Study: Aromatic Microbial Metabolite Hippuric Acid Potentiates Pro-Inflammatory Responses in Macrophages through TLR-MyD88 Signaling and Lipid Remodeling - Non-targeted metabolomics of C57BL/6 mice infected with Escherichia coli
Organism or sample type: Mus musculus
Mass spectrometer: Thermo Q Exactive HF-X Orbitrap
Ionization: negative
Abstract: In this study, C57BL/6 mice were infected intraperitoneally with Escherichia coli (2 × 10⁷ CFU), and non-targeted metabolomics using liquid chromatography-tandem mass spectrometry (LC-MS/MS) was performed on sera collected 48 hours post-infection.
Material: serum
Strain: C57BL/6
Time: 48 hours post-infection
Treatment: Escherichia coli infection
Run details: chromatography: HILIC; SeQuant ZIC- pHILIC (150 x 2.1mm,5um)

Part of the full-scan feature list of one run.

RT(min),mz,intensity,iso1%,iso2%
24.96,163.113,8.8e5,-,-
24.96,95.980,4.7e5,-,-
24.98,96.970,6.5e5,-,-
24.98,128.035,4.4e5,-,-
25.00,91.022,3.6e6,-,-
25.00,138.020,3.5e6,-,-
25.00,143.108,3.3e6,-,-
25.00,121.029,2.4e6,-,-
25.00,75.009,1.9e6,-,-
25.00,73.029,1.4e6,-,-
25.00,129.092,1.2e6,-,-
25.00,86.000,3.4e5,-,-
25.02,101.061,2.4e6,-,-
25.02,172.958,5.8e5,-,-
25.04,115.076,2.7e6,-,-
25.05,163.113,8.2e5,-,-
25.11,112.986,2.8e6,-,-
25.11,157.123,2.7e6,-,-
25.15,89.024,1.0e6,-,-
25.17,91.022,3.4e6,-,-
25.17,115.076,2.7e6,-,-
25.17,121.029,2.3e6,-,-
25.17,171.139,1.6e6,-,-
25.17,95.980,5.1e5,-,-
25.19,112.986,2.6e6,-,-
25.21,163.113,8.8e5,-,-
25.28,163.113,8.8e5,-,-
25.28,170.997,7.9e5,-,-
25.32,84.009,1.5e6,-,-
25.32,129.092,1.3e6,-,-
25.34,85.030,7.4e5,-,-
25.36,91.022,3.5e6,-,-
25.36,172.958,7.2e5,-,-
25.38,115.076,2.7e6,-,-
25.38,121.029,2.3e6,-,-
25.38,75.009,1.8e6,-,-
25.38,73.029,1.4e6,-,-
25.40,213.015,3.4e5,-,-
25.44,91.022,3.3e6,-,-
25.44,138.020,3.3e6,-,-
